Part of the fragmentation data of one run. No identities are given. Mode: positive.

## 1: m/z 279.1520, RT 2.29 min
84.0333 89
84.0695 648
85.0714 95
86.0846 541
104.0394 161
110.0544 131
116.0562 999
120.0649 174
129.0861 755
130.0885 75
155.1054 107
156.0570 95
181.0765 100
183.1241 195
210.1349 80
213.0934 118
230.1172 412
256.1279 95

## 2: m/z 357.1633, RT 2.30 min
84.0327 443
84.0687 304
86.0845 999
102.0402 268
115.0703 181
129.0842 792
130.0316 304
148.0398 796
198.0973 127
213.1178 200
226.0876 770
227.0907 108
227.1119 140
228.1393 162
261.1088 198
322.1315 112
339.1555 376
342.2029 155

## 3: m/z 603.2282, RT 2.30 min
98.0452 28
130.0316 77
136.0567 116
147.0558 186
169.1097 128
197.1005 125
217.0902 25
227.0703 34
233.0963 87
244.0956 724
245.0978 71
261.0882 34
314.1303 35
360.1427 46
407.1361 111
408.1361 30
504.1763 77
603.2292 999

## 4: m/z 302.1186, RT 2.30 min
84.0341 399
84.0691 319
86.0844 999
110.0550 278
116.0535 362
120.0633 233
129.0858 262
130.0313 369
132.0613 160
136.0569 497
147.0560 235
159.0705 354
169.1084 286
183.0898 180
187.0845 160
197.1015 539
227.0750 170
244.0981 336

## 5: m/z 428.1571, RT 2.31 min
84.0316 181
86.0848 290
101.0567 157
104.0389 126
110.0558 592
155.0716 155
166.0380 152
183.1249 193
217.0882 400
235.0859 118
252.0458 133
266.0863 141
269.0688 478
296.1168 185
314.1261 202
380.1182 999
381.1185 154
397.1081 170

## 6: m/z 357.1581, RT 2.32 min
84.0313 600
84.0680 372
86.0830 999
101.0550 147
102.0391 342
110.0545 146
115.0681 241
129.0827 894
130.0291 367
148.0380 986
198.0936 174
213.1144 195
226.0838 882
227.1083 140
228.1347 163
261.1043 212
339.1506 389
342.1985 216

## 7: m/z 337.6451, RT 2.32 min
84.0679 427
86.0841 101
110.0549 90
116.0526 999
120.0619 146
129.0825 234
136.0551 427
143.0958 70
181.1048 172
182.1022 59
183.1211 59
233.0934 100
233.1271 69
244.0932 92
244.1288 99
261.0827 123
281.1511 60
299.1599 328

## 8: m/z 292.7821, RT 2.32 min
84.0676 731
86.0821 260
101.0909 128
104.0370 175
116.0523 145
120.0611 999
129.0827 601
130.0659 124
136.0631 76
147.0927 155
157.1150 84
181.0711 78
181.1065 97
217.0997 87
240.0983 196
241.0707 83
244.1284 491
258.1046 152

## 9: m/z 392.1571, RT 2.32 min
84.0277 130
84.0664 270
86.0833 868
110.0534 320
116.0526 461
120.0632 298
129.0828 284
136.0545 724
183.1214 999
185.1349 407
211.1125 428
226.0819 230
244.1265 247
249.1217 590
277.1103 148
295.1166 122
372.1696 569
392.1598 229

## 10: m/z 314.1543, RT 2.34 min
84.0300 246
84.0656 210
86.0824 334
112.0925 216
120.0589 332
129.0798 399
130.0286 196
139.1001 283
155.0932 225
167.0898 275
169.1067 160
195.0790 229
197.0953 412
201.0894 999
229.1134 152
240.0932 225
272.0901 432
314.1534 238

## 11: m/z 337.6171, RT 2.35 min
84.0287 77
115.0654 24
130.0260 161
136.0507 113
143.0916 718
144.0943 46
147.0493 214
171.0813 157
227.0605 118
233.0858 203
234.0892 21
244.0845 999
245.0873 90
261.0754 147
268.1176 52

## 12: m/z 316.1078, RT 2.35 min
84.0287 442
84.0654 372
102.0353 332
104.0339 181
120.0583 357
129.0785 639
130.0260 483
147.0501 185
200.1142 158
201.0876 160
213.0510 128
222.0849 132
227.0667 151
229.1128 316
240.0924 332
244.0845 118
272.0853 999
273.0872 124

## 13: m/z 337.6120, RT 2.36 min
84.0275 75
84.0637 24
115.0634 24
120.0549 28
129.0756 25
130.0233 145
136.0486 110
143.0894 655
144.0914 34
147.0475 198
171.0784 147
227.0574 124
233.0821 199
234.0844 40
244.0809 999
245.0851 86
261.0707 141
268.1148 35

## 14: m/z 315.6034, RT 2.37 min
84.0267 625
84.0638 463
86.0795 457
102.0334 295
112.0653 247
116.0485 214
120.0562 707
129.0774 999
130.0231 548
147.0471 276
183.0886 295
200.1109 169
201.0845 262
227.0585 171
229.1097 360
240.0854 248
244.0859 196
272.0812 856

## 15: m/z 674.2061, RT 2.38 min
130.0217 61
136.0474 59
143.0863 70
147.0450 236
171.0760 47
227.0555 66
233.0785 188
244.0769 999
245.0778 125
261.0675 95
268.1073 54
385.1609 25
407.1075 36
431.1351 56
504.1376 676
505.1364 169
506.1414 31
674.2062 183

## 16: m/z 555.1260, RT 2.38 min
86.0775 35
120.0549 233
130.0213 54
136.0466 222
147.0451 97
169.0981 26
183.1105 72
211.0997 73
244.0774 520
245.0614 999
246.0639 118
283.0837 109
310.1465 40
311.0735 35
343.1264 31
408.0930 27
440.1544 22
553.2154 298

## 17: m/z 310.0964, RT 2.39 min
84.0615 206
86.0759 27
104.0291 789
105.0319 31
106.0236 27
116.0436 60
120.0535 194
129.0720 133
130.0567 115
147.0791 193
199.0716 25
217.0839 175
226.1026 109
238.0755 33
244.1098 999
245.0760 109
245.1111 108
286.1002 79

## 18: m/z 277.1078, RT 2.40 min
84.0251 655
86.0773 999
98.0376 118
101.0472 90
102.0303 81
115.0591 186
130.0211 767
136.0433 136
147.0431 336
169.0950 293
183.1072 405
190.0967 83
197.0847 129
211.0959 887
212.1011 80
227.0515 346
244.0737 705
245.0783 97

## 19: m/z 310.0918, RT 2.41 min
84.0219 35
84.0592 183
104.0274 873
105.0288 37
116.0427 110
120.0518 202
129.0699 108
130.0184 52
130.0541 85
147.0769 250
217.0823 165
226.0979 73
238.0720 44
244.1063 999
245.0716 132
245.1080 111
279.0493 43
286.0944 91

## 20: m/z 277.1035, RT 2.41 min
84.0236 573
84.0603 465
86.0754 999
115.0574 115
120.0518 116
129.0713 202
130.0181 498
136.0418 113
147.0412 277
169.0912 194
183.1051 461
197.0803 125
197.1175 117
211.0934 923
212.0943 117
215.0875 142
227.0479 309
244.0690 558

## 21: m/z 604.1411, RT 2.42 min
116.0403 95
136.0407 290
169.0897 226
197.0781 136
227.0447 176
228.0464 31
229.0581 38
233.0675 142
245.0513 53
261.0560 168
326.0873 104
344.0915 29
360.0983 143
441.1201 117
461.1180 43
489.1078 411
490.1118 123
604.1409 999

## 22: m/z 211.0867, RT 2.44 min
86.0733 144
87.0767 5
98.0336 57
114.0594 40
127.0508 11
137.0334 9
138.0891 62
139.0938 6
153.0231 17
154.0311 112
155.0359 11
155.1136 28
166.0766 5
167.1105 9
183.0991 126
184.1018 20
194.0643 6
211.0867 999

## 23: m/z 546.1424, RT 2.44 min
116.0387 193
136.0386 268
137.0404 26
143.0790 109
171.0666 50
215.0820 27
233.0650 523
234.0672 75
261.0523 891
262.0545 140
268.0927 147
279.0580 122
376.0838 999
377.0854 231
378.0880 24
403.1228 56
431.1117 65
546.1434 45

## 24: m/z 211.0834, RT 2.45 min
86.0718 119
87.0748 6
98.0309 36
114.0583 15
127.0496 6
138.0874 33
153.0216 8
154.0299 49
155.0345 8
155.1093 25
183.0964 95
184.0996 10
194.0611 6
211.0834 999

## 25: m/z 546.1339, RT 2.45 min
86.0716 76
116.0370 232
136.0366 381
143.0779 119
171.0643 77
183.0966 80
211.0825 63
215.0765 104
233.0609 598
234.0648 72
261.0482 863
262.0518 136
268.0882 152
279.0545 101
286.0931 181
376.0775 999
377.0815 207
431.1060 64

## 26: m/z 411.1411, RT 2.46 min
83.0362 59
86.0713 58
112.0793 91
116.0363 50
139.0839 226
141.0993 49
153.0586 328
167.0695 101
169.0853 214
181.0465 60
195.0571 181
197.0720 318
215.0776 999
216.0804 87
298.0908 594
299.0931 63
365.1502 56
411.1412 209

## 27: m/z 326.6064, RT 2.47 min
84.0189 87
86.0702 406
101.0404 26
115.0516 36
130.0101 161
147.0318 244
169.0822 256
183.0935 31
185.1090 450
186.1121 36
191.0894 51
197.0692 171
211.0800 51
213.0953 190
227.0342 174
244.0554 999
245.0582 84
310.1187 144

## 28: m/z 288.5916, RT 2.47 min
83.0358 30
86.0701 284
93.0161 24
95.0303 24
110.0380 999
111.0396 54
116.0353 717
117.0389 35
138.0257 27
161.0608 38
178.0797 249
179.0791 24
183.0924 28
211.0834 28
223.0882 455
224.0876 38
251.0747 484
252.0778 65

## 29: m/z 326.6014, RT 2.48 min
84.0176 71
86.0691 351
101.0387 24
115.0502 24
130.0084 139
147.0296 225
169.0798 234
183.0914 26
185.1063 413
186.1084 39
191.0865 42
197.0665 154
211.0778 45
213.0929 180
227.0307 163
244.0521 999
245.0547 85
310.1142 150

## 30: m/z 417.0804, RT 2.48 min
86.0692 41
113.0357 37
116.0335 189
120.0423 274
127.0462 672
128.0500 34
155.0325 999
156.0344 77
172.0623 47
211.0799 29
217.0676 115
229.0822 184
245.0535 47
263.0561 141
274.0682 195
302.0539 548
303.0568 67
417.0786 142

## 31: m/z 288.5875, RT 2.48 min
83.0338 29
86.0688 262
95.0295 45
110.0362 999
111.0393 48
116.0334 732
117.0367 30
138.0228 33
161.0570 24
178.0770 187
179.0801 25
183.0919 29
206.0632 34
211.0777 25
223.0847 426
224.0860 45
251.0708 449
252.0741 46

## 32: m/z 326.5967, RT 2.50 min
84.0160 69
86.0680 349
115.0491 31
128.0646 26
130.0066 148
147.0273 242
169.0776 232
183.0874 26
185.1036 404
186.1056 36
191.0835 56
197.0637 168
211.0738 34
213.0893 195
227.0277 184
244.0484 999
245.0504 101
310.1100 147

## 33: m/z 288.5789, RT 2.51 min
83.0317 30
86.0664 292
95.0274 27
110.0329 999
111.0350 51
116.0303 856
117.0332 40
138.0185 48
161.0539 39
178.0723 199
179.0750 25
183.0851 38
206.0572 33
211.0703 26
223.0782 497
224.0810 52
251.0635 592
252.0656 71

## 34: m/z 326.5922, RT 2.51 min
84.0151 98
86.0664 467
116.0310 83
120.0388 72
128.0625 312
130.0045 225
147.0258 286
169.0751 214
185.1001 371
191.0822 97
197.0609 233
213.0859 191
217.0419 73
227.0238 186
244.0446 999
245.0413 130
268.0724 69
310.1065 190

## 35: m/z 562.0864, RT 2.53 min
104.0149 133
130.0392 119
141.0149 37
157.0404 32
175.0447 75
185.0254 109
203.0295 79
229.0720 999
230.0740 118
316.0183 93
360.0650 144
361.0685 26
562.0862 36

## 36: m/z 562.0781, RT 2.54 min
86.0634 33
104.0132 147
130.0375 85
141.0133 41
157.0383 30
175.0417 61
183.0807 32
185.0219 104
197.0540 29
203.0261 96
226.0321 34
229.0684 999
230.0709 118
245.0372 31
316.0125 95
360.0596 131
361.0630 27
562.0766 42

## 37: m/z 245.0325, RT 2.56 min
91.0185 19
98.0214 47
105.0274 15
111.9822 19
120.0336 476
121.0366 37
125.0229 31
130.9968 34
137.0155 23
148.0146 28
153.0074 68
154.0129 472
155.0168 31
172.0459 79
173.0439 13
200.0247 12
217.0480 153
245.0322 999

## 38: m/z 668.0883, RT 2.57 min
125.0203 46
167.0133 129
184.0334 113
194.9970 66
201.0417 127
212.0169 430
213.0180 40
229.0616 653
230.0643 84
239.0419 48
267.0256 49
309.0193 116
326.0393 50
423.0523 44
440.0709 999
441.0730 223
651.0682 58
668.0869 108

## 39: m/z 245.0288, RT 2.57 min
85.0510 14
91.0154 18
98.0200 86
103.0088 13
120.0315 362
120.0988 13
121.0312 33
125.0188 20
126.0225 27
130.9971 67
153.0027 81
154.0106 395
155.0117 35
169.0655 14
172.0413 75
217.0448 162
218.0484 38
245.0289 999

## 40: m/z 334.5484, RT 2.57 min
86.0614 445
116.0211 51
120.0313 149
125.0200 51
141.0441 113
156.0385 129
167.0135 208
183.0833 53
184.0337 135
201.0416 999
202.0440 85
212.0164 556
213.0160 51
229.0618 442
230.0676 85
264.0253 59
309.0220 73
326.0377 63

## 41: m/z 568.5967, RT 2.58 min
84.0446 49
86.0599 71
115.0370 41
129.0480 77
133.0031 29
183.0719 28
186.0467 38
197.0464 26
198.0409 72
212.9982 81
226.0235 187
230.0171 999
231.0195 118
243.0340 23
329.0425 32
339.0607 84
468.0491 52
469.0464 25

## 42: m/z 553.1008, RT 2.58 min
86.0598 52
141.0427 31
155.0534 48
183.0366 25
200.0559 109
228.0389 80
229.0585 290
230.0611 32
325.0502 49
326.0701 999
327.0727 179
553.1012 21

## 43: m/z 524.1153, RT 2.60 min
86.0590 140
116.0198 282
169.0602 702
170.0627 62
185.0848 184
197.0429 999
198.0451 92
213.0674 177
215.0458 108
310.0768 357
311.0790 64
312.0558 865
313.0584 152
326.0644 53
381.1214 118
409.1017 265
410.1040 61
425.0911 55

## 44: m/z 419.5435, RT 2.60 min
86.0589 84
116.0173 51
120.0280 61
127.0308 100
133.0031 89
155.0140 274
183.0712 131
212.9942 179
217.0396 208
230.0136 999
231.0154 112
245.0216 124
252.0247 119
337.0768 365
338.0807 58
365.0591 315
366.0636 58
399.0270 120

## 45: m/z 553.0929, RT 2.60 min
86.0590 63
141.0414 23
155.0514 49
183.0347 24
200.0525 141
228.0360 63
229.0549 268
230.0566 35
325.0440 41
326.0651 999
327.0675 175
328.0706 22
438.0483 23

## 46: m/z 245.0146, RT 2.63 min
86.0572 29
98.0137 111
103.0058 21
120.0246 790
121.0279 32
130.9888 21
152.9936 41
154.0026 445
155.0047 33
172.0308 67
197.0398 20
200.0145 16
217.0331 133
245.0145 999

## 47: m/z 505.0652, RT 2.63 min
86.0557 51
136.0121 175
137.0146 21
226.0134 40
229.0482 999
230.0066 195
230.0515 108
231.0089 23
249.0443 102
277.0262 39

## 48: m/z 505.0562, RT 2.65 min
84.0047 41
86.0549 197
120.0241 47
136.0110 233
137.0127 42
169.0533 44
197.0337 69
198.0322 45
212.9829 57
226.0105 151
227.0108 37
229.0448 999
230.0028 590
230.0465 151
231.0043 59
249.0411 113
277.0253 48
339.0410 40

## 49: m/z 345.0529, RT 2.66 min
86.0549 283
110.0176 999
111.0176 39
116.0138 393
137.9982 50
165.9808 97
178.0471 258
183.0622 46
206.0287 37
211.0397 43
217.0451 41
223.0476 551
224.0476 43
229.0430 554
230.0461 39
234.0091 67
251.0280 733
252.0307 54

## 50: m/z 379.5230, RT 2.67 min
84.0032 281
102.0050 505
118.0286 999
120.0223 503
141.0334 188
143.0485 707
169.0142 161
171.0296 449
183.0234 178
199.0110 323
217.0282 939
218.0298 147
226.9927 548
229.0072 372
245.0088 841
268.0351 531
326.0118 206
344.0137 821

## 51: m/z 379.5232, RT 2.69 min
84.0026 283
102.0048 486
118.0287 999
120.0229 478
143.0490 518
169.0148 161
171.0296 381
183.0237 142
199.0121 369
217.0272 908
218.0325 180
226.9921 651
229.0071 391
229.0412 196
245.0103 838
268.0353 526
326.0104 282
344.0138 582

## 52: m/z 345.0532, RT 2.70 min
86.0551 443
92.9986 85
107.0094 46
110.0174 999
116.0145 234
137.9986 51
178.0477 274
183.0591 60
199.0864 41
221.0293 47
223.0469 403
229.0415 428
230.0422 52
251.0299 629
252.0376 43
255.0429 48
261.0085 44
319.0518 59

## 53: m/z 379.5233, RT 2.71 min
84.0042 296
102.0070 538
118.0278 972
120.0218 485
143.0478 714
171.0300 400
183.0257 365
194.0274 219
199.0156 323
217.0296 999
226.9932 773
229.0116 360
229.0456 275
245.0109 867
268.0330 567
316.0116 288
326.0104 242
344.0131 560

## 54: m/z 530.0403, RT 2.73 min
120.0225 99
127.0251 286
155.0066 258
156.0098 22
229.0441 999
230.0459 122
245.0099 25
274.0225 31
284.0023 33
302.0037 105
376.0408 60
399.0074 39
530.0387 131

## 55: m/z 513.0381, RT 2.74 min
84.0035 67
86.0544 45
101.0223 39
120.0227 140
125.9939 46
171.0666 284
195.0190 47
199.0477 141
217.0287 114
226.9930 66
244.9956 999
245.9982 116
292.0248 53
342.0160 115
427.0642 34
455.0447 120
472.0636 52
486.0348 36

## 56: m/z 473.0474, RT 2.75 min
86.0546 81
110.0198 29
116.0137 102
120.0228 125
136.0100 48
155.0056 30
183.0625 51
186.0341 60
215.0340 33
217.0282 152
228.9930 51
229.0443 999
230.0481 119
244.0152 31
245.0083 115
246.0068 29
376.0417 68
473.0488 71

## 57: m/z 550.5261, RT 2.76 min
120.0233 64
127.0252 80
132.9972 50
136.0101 335
155.0065 189
183.0611 125
212.9845 103
217.0280 141
230.0028 999
231.0016 131
235.0303 221
240.0555 52
245.0102 107
252.0133 55
263.0116 99
337.0615 146
365.0420 196
399.0075 48

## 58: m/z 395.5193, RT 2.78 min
86.0536 404
116.0142 935
120.0223 739
132.0160 335
136.0116 855
151.0133 189
155.0069 340
183.0628 182
197.0354 185
216.9986 251
217.0302 504
227.0064 308
228.9896 244
229.0460 999
245.0112 648
260.9973 265
282.9731 173
383.0481 267

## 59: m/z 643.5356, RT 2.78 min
86.0549 196
120.0231 261
178.0469 140
180.0140 161
195.0166 116
199.0122 216
203.9783 136
216.0183 268
226.9958 316
229.0462 125
244.0128 163
245.0061 200
342.0158 196
344.0155 999
345.0186 137
455.0485 154
583.0408 399
584.0435 139

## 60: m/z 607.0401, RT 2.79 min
86.0546 103
120.0223 75
136.0105 207
155.0061 195
183.0613 101
185.0765 130
212.9834 88
213.0569 142
217.0291 121
230.0030 999
231.0050 101
245.0113 57
259.0302 40
287.0113 40
337.0606 79
365.0439 97
376.0403 51
594.0395 65

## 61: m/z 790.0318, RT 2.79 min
120.0230 92
127.0260 57
136.0102 153
155.0061 167
183.0604 38
217.0289 97
229.0442 385
230.0486 42
233.0167 100
245.0100 72
260.9961 85
286.0391 169
347.9965 34
383.0436 199
384.0493 41
530.0399 48
787.0703 32
790.0303 999

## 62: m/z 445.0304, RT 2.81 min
86.0545 70
118.9915 79
120.0228 89
127.0251 134
136.0103 999
137.0126 89
155.0067 187
217.0293 259
229.0441 531
230.0472 85
235.0316 574
236.0325 78
245.0107 236
263.0118 160
286.0371 119
383.0448 476
384.0470 127
399.0104 284

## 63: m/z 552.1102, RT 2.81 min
86.0545 202
120.0232 44
125.9942 37
136.0098 40
155.0088 43
183.0614 241
184.0654 42
211.0429 299
212.0452 35
229.0444 999
230.0027 96
230.0474 105
324.0720 226
325.0747 39
342.0746 148
421.0775 38
439.0802 89
552.1094 731

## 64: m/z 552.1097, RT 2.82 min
86.0540 190
120.0216 42
136.0097 48
183.0612 308
211.0423 322
215.0369 35
217.0299 40
229.0055 33
229.0450 999
230.0029 121
230.0474 111
306.0657 35
324.0731 224
342.0779 94
421.0800 35
439.0814 73
550.5004 76
552.1100 658

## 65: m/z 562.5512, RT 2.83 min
118.0295 382
120.0232 287
125.9947 105
171.0674 674
195.0193 139
199.0125 357
199.0488 416
217.0296 268
226.9944 571
229.0083 133
245.0084 228
292.0256 264
326.0164 168
342.0177 256
344.0176 999
345.0193 177
405.0172 121
455.0463 244

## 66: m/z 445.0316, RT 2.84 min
86.0551 73
120.0241 101
127.0260 141
136.0103 999
137.0133 94
155.0074 150
217.0297 312
229.0454 569
230.0471 61
235.0318 482
236.0351 69
245.0112 182
263.0144 134
286.0400 113
383.0433 442
384.0466 112
399.0110 278
400.0115 72

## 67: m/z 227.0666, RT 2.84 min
86.0548 798
114.0149 45
114.0360 110
127.0354 40
141.0315 35
154.0622 75
154.0843 213
164.0515 45
165.0486 55
167.0627 32
181.0096 87
182.0394 37
182.0697 216
183.0665 43
199.0839 102
227.0674 999

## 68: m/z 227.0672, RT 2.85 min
86.0552 527
87.0555 24
97.0180 44
98.0493 99
114.0348 104
117.9986 34
143.0450 23
153.0246 29
154.0882 89
158.0361 37
181.0101 27
181.9986 29
182.0656 218
183.0419 46
199.0870 162
209.0320 24
211.0068 26
227.0659 999

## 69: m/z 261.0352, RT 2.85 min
86.0549 204
103.0116 23
105.0155 44
112.9820 58
113.9892 26
114.0365 86
117.0023 31
120.0236 999
120.0597 24
121.0259 55
131.0028 27
132.0229 29
188.0547 246
216.0332 158
233.0517 218
234.0564 21
261.0350 853

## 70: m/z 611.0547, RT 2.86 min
86.0554 160
120.0232 263
169.0527 222
171.0677 369
173.9833 401
195.0191 164
197.0341 317
199.0131 194
199.0493 566
217.0295 240
226.9957 216
244.9964 999
287.0118 290
296.0557 176
298.0704 173
342.0196 294
344.0178 648
583.0444 376

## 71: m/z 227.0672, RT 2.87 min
86.0191 120
86.0541 360
106.1018 72
112.0585 110
114.0300 62
141.9991 62
143.0056 62
144.0056 58
154.0148 55
181.0064 100
182.0418 72
182.0666 41
199.0843 151
200.0160 62
227.0646 999

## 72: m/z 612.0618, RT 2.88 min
120.0227 263
169.0524 154
171.0678 396
173.9831 834
197.0346 161
199.0138 255
199.0494 964
217.0304 245
226.9953 348
244.9970 783
259.0324 377
287.0132 988
288.0172 164
298.0702 252
342.0175 213
344.0182 999
455.0474 161
583.0445 445

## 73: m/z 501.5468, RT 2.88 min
86.0552 603
120.0233 229
127.0254 157
136.0106 850
155.0072 246
183.0611 125
185.0767 812
186.0789 110
213.0580 503
217.0292 295
229.0448 999
230.0460 180
245.0100 266
286.0381 138
383.0464 532
384.0516 139
399.0114 387
408.0005 103

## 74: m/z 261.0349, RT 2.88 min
85.0025 120
86.0548 571
103.0060 100
112.0245 90
114.0381 159
119.9997 80
120.0243 999
121.0286 133
136.0068 86
147.9766 73
170.0127 76
170.0338 83
178.0172 76
188.0513 505
192.0199 86
216.0363 123
220.0325 80
233.0515 564

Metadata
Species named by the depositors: Escherichia coli
MS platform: maXis 4G
Medium: tryptic soy broth
Extract: solid-phase extraction, methanol eluate
Material: culture supernatant
Dataset: AMG Bloom Attack
